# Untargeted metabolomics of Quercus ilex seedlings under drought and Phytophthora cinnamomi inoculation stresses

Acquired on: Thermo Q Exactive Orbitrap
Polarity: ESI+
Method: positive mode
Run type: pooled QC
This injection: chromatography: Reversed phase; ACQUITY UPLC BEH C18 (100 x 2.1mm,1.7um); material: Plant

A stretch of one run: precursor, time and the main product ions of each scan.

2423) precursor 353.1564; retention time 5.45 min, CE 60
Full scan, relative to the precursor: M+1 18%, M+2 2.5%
BEGIN PEAKS
pk 88.2888 2
pk 353.1568 100
END PEAKS

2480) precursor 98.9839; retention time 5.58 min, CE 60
BEGIN PEAKS
pk 62.9629 1
pk 80.9734 1
pk 81.0700 1
pk 98.9841 100
END PEAKS

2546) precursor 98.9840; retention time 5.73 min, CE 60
BEGIN PEAKS
pk 80.9734 1
pk 98.9841 100
END PEAKS

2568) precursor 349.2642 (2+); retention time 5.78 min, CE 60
BEGIN PEAKS
pk 69.0697 15
pk 79.0541 10
pk 96.0806 17
pk 113.1072 5
pk 114.0912 100
pk 209.1646 6
pk 322.2486 4
pk 453.3429 5
pk 566.4271 5
END PEAKS

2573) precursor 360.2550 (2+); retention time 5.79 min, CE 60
BEGIN PEAKS
pk 69.0698 19
pk 79.0541 16
pk 96.0806 21
pk 114.0912 100
pk 209.1647 5
pk 227.1751 5
pk 228.1590 7
pk 295.2001 18
pk 303.7133 8
pk 351.7420 32
pk 352.2431 5
pk 360.2554 11
pk 493.3350 7
pk 567.4124 4
pk 571.3815 6
pk 584.4373 6
pk 588.4120 5
pk 606.4188 9
pk 697.5225 5
END PEAKS

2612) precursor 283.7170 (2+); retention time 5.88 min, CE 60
BEGIN PEAKS
pk 69.0697 14
pk 79.0541 10
pk 96.0806 18
pk 113.1071 7
pk 114.0913 100
pk 209.1646 7
pk 322.2486 5
pk 453.3427 5
END PEAKS

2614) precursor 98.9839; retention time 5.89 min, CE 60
BEGIN PEAKS
pk 80.9734 1
pk 98.9841 100
END PEAKS

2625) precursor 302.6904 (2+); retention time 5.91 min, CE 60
BEGIN PEAKS
pk 55.0544 2
pk 56.9648 6
pk 67.0543 1
pk 69.0698 8
pk 79.0542 5
pk 81.0700 2
pk 84.9596 1
pk 91.0543 2
pk 91.4478 3
pk 96.0806 14
pk 137.0599 4
pk 142.0698 1
pk 153.0182 1
pk 166.1593 2
pk 170.0354 1
pk 170.0489 2
pk 180.6016 3
pk 188.0592 3
pk 189.6073 3
pk 214.6313 2
pk 219.1328 4
pk 223.6385 2
pk 228.1379 4
pk 237.1433 7
pk 248.6639 1
pk 253.1624 1
pk 262.1691 3
pk 265.1217 3
pk 266.6703 3
pk 275.6750 2
pk 284.6795 3
pk 293.6850 10
pk 294.1879 2
pk 302.6908 100
pk 360.1947 3
pk 491.2888 1
END PEAKS

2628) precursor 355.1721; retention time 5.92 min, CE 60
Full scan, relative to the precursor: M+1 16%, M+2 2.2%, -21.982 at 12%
BEGIN PEAKS
pk 88.7924 2
pk 355.1725 100
END PEAKS

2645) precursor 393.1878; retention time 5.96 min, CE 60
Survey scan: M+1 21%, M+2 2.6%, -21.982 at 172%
BEGIN PEAKS
pk 177.0909 1
pk 393.1880 100
END PEAKS

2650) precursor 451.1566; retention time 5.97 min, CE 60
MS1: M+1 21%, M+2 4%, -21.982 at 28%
BEGIN PEAKS
pk 69.0335 1
pk 72.0265 1
pk 73.0315 1
pk 85.0285 2
pk 91.0542 1
pk 93.0703 1
pk 96.0330 1
pk 96.0413 1
pk 137.0599 1
pk 289.0623 1
pk 376.7751 1
pk 393.1884 1
pk 399.7954 1
pk 451.1531 100
END PEAKS

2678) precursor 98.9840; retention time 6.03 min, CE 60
BEGIN PEAKS
pk 80.9734 1
pk 98.9841 100
END PEAKS

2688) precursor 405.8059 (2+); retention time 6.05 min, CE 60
BEGIN PEAKS
pk 69.0697 15
pk 79.0541 10
pk 96.0806 19
pk 113.1071 6
pk 114.0912 100
pk 209.1660 7
pk 228.1591 6
pk 566.4274 5
END PEAKS

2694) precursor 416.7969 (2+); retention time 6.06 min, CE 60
BEGIN PEAKS
pk 69.0697 19
pk 79.0541 19
pk 96.0806 19
pk 97.0646 4
pk 114.0912 100
pk 209.1644 4
pk 227.1748 5
pk 228.1593 6
pk 295.1998 7
pk 351.7419 29
pk 352.2426 4
pk 360.2551 17
pk 407.7920 8
pk 408.2838 27
pk 408.7854 5
pk 416.7970 26
pk 493.3353 5
pk 571.3820 6
pk 606.4199 8
pk 719.5034 6
END PEAKS

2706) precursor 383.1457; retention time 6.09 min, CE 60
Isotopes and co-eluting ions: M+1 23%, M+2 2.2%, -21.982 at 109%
BEGIN PEAKS
pk 63.0387 9
pk 91.0542 13
pk 109.1011 10
pk 170.9133 12
pk 212.0717 12
pk 221.1150 15
pk 383.1500 100
END PEAKS

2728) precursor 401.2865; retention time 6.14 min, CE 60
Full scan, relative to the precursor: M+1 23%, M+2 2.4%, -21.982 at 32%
BEGIN PEAKS
pk 67.0542 1
pk 69.9575 1
pk 79.0543 1
pk 81.0334 1
pk 81.0699 1
pk 91.0484 1
pk 91.0539 1
pk 93.0699 1
pk 95.0492 1
pk 98.9751 1
pk 105.0698 1
pk 121.1008 1
pk 167.0692 1
pk 330.1078 1
pk 401.2870 100
END PEAKS

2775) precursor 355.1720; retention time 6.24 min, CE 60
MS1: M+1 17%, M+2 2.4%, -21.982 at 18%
BEGIN PEAKS
pk 203.0524 2
pk 355.1726 100
END PEAKS

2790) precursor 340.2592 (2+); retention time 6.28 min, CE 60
BEGIN PEAKS
pk 69.0697 13
pk 79.0540 10
pk 96.0805 19
pk 113.1070 7
pk 114.0910 100
pk 209.1643 6
END PEAKS

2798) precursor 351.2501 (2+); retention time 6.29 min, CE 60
BEGIN PEAKS
pk 69.0697 13
pk 79.0541 11
pk 96.0806 17
pk 114.0913 100
pk 209.1646 4
pk 285.7025 7
pk 342.2444 15
pk 351.2477 14
pk 475.3247 5
pk 588.4089 20
END PEAKS

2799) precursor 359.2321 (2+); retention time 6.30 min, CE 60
BEGIN PEAKS
pk 55.0543 2
pk 56.9648 4
pk 67.0541 1
pk 69.0698 9
pk 79.0541 4
pk 89.8076 1
pk 96.0806 16
pk 113.1072 1
pk 114.0912 3
pk 142.0701 1
pk 166.1588 1
pk 167.0959 1
pk 168.5832 1
pk 170.0487 3
pk 180.6013 3
pk 188.0590 3
pk 189.6066 2
pk 209.1644 1
pk 214.6325 2
pk 219.1323 1
pk 228.1380 4
pk 236.6513 1
pk 237.1432 5
pk 262.1702 1
pk 264.1377 1
pk 265.1216 2
pk 266.6686 1
pk 275.6753 2
pk 283.1331 2
pk 284.6796 2
pk 293.6854 4
pk 350.2278 4
pk 359.2328 100
pk 377.2220 1
pk 378.2060 1
pk 455.2693 1
END PEAKS

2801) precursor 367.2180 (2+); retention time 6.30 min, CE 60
BEGIN PEAKS
pk 55.0544 5
pk 69.0698 50
pk 79.0541 21
pk 96.0806 68
pk 113.1072 12
pk 114.0912 73
pk 156.0102 5
pk 165.0106 4
pk 168.0106 4
pk 184.0058 5
pk 185.0366 10
pk 186.0209 7
pk 188.5868 5
pk 209.1645 9
pk 213.0319 13
pk 236.1249 4
pk 245.1294 26
pk 253.0629 5
pk 254.1338 4
pk 278.0943 5
pk 280.1108 13
pk 281.0934 10
pk 298.1217 5
pk 299.1036 7
pk 301.6716 50
pk 302.1727 8
pk 349.2080 6
pk 358.2134 100
pk 358.7150 18
pk 367.2187 100
pk 376.1679 10
pk 394.1759 4
END PEAKS

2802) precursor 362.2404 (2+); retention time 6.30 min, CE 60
BEGIN PEAKS
pk 362.2406 48
pk 701.4929 100
pk 702.4958 17
END PEAKS

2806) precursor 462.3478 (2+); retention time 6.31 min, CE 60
BEGIN PEAKS
pk 69.0698 14
pk 79.0541 10
pk 96.0807 20
pk 113.1072 7
pk 114.0913 100
pk 209.1645 9
pk 227.1750 6
pk 228.1592 9
pk 453.3438 4
pk 565.4426 5
pk 566.4283 5
pk 679.5127 4
END PEAKS

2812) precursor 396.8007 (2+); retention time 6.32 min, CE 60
BEGIN PEAKS
pk 69.0698 16
pk 79.0541 13
pk 96.0806 20
pk 114.0912 100
pk 228.1593 5
pk 434.3499 5
pk 435.3328 9
pk 548.4169 12
pk 661.5012 4
END PEAKS

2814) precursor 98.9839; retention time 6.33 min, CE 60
BEGIN PEAKS
pk 80.9734 1
pk 98.9841 100
END PEAKS

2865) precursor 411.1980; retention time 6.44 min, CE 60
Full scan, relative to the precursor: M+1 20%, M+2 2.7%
BEGIN PEAKS
pk 55.0543 1
pk 81.0698 1
pk 83.0490 3
pk 167.1424 1
pk 203.0515 1
pk 209.1533 1
pk 231.1353 1
pk 249.1458 1
pk 367.2089 1
pk 411.1986 100
END PEAKS

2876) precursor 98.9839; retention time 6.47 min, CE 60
BEGIN PEAKS
pk 80.9734 1
pk 81.0697 1
pk 98.9841 100
END PEAKS

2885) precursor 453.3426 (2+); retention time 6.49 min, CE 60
BEGIN PEAKS
pk 69.0698 15
pk 79.0541 10
pk 96.0807 24
pk 113.1072 4
pk 114.0913 100
pk 209.1647 5
pk 228.1592 9
pk 291.1203 5
pk 434.3481 4
pk 435.3324 5
pk 547.4323 7
pk 548.4170 9
pk 661.5017 5
END PEAKS

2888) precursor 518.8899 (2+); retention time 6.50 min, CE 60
BEGIN PEAKS
pk 79.0541 10
pk 96.0806 23
pk 113.1071 8
pk 114.0912 100
pk 209.1647 11
pk 227.1754 5
pk 228.1592 11
pk 341.2419 5
pk 565.4434 5
pk 678.5262 6
pk 679.5175 4
END PEAKS

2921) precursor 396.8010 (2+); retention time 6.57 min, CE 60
BEGIN PEAKS
pk 69.0697 14
pk 79.0540 9
pk 96.0805 20
pk 113.1071 7
pk 114.0911 100
pk 209.1644 8
END PEAKS

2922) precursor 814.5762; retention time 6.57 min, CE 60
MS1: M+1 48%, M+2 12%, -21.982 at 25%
BEGIN PEAKS
pk 796.5683 1
pk 814.5776 100
END PEAKS

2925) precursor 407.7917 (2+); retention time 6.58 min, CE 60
BEGIN PEAKS
pk 69.0698 14
pk 79.0541 10
pk 96.0806 15
pk 113.1071 4
pk 114.0913 100
pk 209.1647 5
pk 342.2448 14
pk 342.7421 4
pk 398.7865 19
pk 399.2855 6
pk 407.7905 20
pk 587.4252 5
pk 588.4099 7
pk 701.4935 10
END PEAKS

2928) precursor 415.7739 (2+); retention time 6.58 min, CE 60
BEGIN PEAKS
pk 67.0542 1
pk 69.0698 10
pk 79.0541 4
pk 96.0806 18
pk 103.9429 1
pk 113.1071 2
pk 114.0912 7
pk 142.0700 1
pk 166.1589 1
pk 168.0329 1
pk 170.0486 3
pk 180.6016 2
pk 188.0592 3
pk 189.1145 1
pk 189.6066 2
pk 208.1808 1
pk 209.1644 2
pk 214.6326 1
pk 219.1322 1
pk 228.1380 4
pk 236.6516 2
pk 237.1431 4
pk 264.1378 1
pk 265.1217 3
pk 275.6747 1
pk 282.1489 1
pk 283.1324 3
pk 284.6803 1
pk 293.6856 3
pk 350.2272 2
pk 360.1945 2
pk 377.2223 1
pk 378.2047 1
pk 406.7691 1
pk 415.7746 100
pk 490.3077 1
END PEAKS

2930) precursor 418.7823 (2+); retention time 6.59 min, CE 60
BEGIN PEAKS
pk 69.0697 1
pk 79.0540 1
pk 96.0806 2
pk 104.6947 2
pk 114.0913 7
pk 330.1104 1
pk 418.7829 100
pk 796.5632 1
pk 814.5771 26
pk 815.5798 5
END PEAKS

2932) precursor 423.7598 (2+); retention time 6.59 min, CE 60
BEGIN PEAKS
pk 69.0698 39
pk 79.0541 22
pk 91.4495 5
pk 96.0806 58
pk 97.0647 4
pk 113.1072 13
pk 114.0912 93
pk 156.0109 5
pk 184.0060 4
pk 185.0371 8
pk 186.0210 8
pk 209.1646 10
pk 213.0319 9
pk 245.1295 19
pk 254.1342 4
pk 280.1104 13
pk 281.0940 9
pk 298.1216 6
pk 299.1045 9
pk 301.6717 20
pk 322.2494 4
pk 358.2134 38
pk 358.7148 6
pk 376.1673 8
pk 394.1781 6
pk 414.7554 94
pk 415.2567 19
pk 423.7607 100
END PEAKS

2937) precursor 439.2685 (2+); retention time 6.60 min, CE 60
BEGIN PEAKS
pk 69.0698 31
pk 79.0541 12
pk 96.0806 49
pk 113.1071 7
pk 114.0913 100
pk 156.0102 7
pk 185.0372 7
pk 186.0212 8
pk 197.5927 6
pk 213.0308 9
pk 227.0479 6
pk 231.1356 5
pk 239.0480 5
pk 240.1186 7
pk 247.1268 8
pk 254.1348 14
pk 260.1343 7
pk 261.1420 6
pk 280.1099 8
pk 281.0934 8
pk 296.6604 8
pk 298.1216 6
pk 299.1054 6
pk 302.6616 7
pk 303.6687 7
pk 310.6773 14
pk 316.6776 12
pk 317.6852 7
pk 323.6843 8
pk 324.6918 7
pk 359.2030 12
pk 366.2129 8
pk 367.2189 18
pk 373.2197 16
pk 374.2270 6
pk 380.2288 9
END PEAKS

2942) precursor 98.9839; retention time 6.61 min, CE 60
BEGIN PEAKS
pk 80.9734 1
pk 98.9841 100
END PEAKS

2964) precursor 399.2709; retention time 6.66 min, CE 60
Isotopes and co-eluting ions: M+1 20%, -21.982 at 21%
BEGIN PEAKS
pk 91.0540 1
pk 105.0697 1
pk 219.1750 1
pk 369.2596 1
pk 399.2715 100
END PEAKS

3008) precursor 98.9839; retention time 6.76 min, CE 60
BEGIN PEAKS
pk 62.9629 1
pk 80.9734 1
pk 98.9840 100
END PEAKS

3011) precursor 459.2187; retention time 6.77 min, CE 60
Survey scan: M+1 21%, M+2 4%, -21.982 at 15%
BEGIN PEAKS
pk 51.0219 3
pk 51.0246 3
pk 291.1053 1
pk 333.1151 11
pk 459.2195 100
END PEAKS
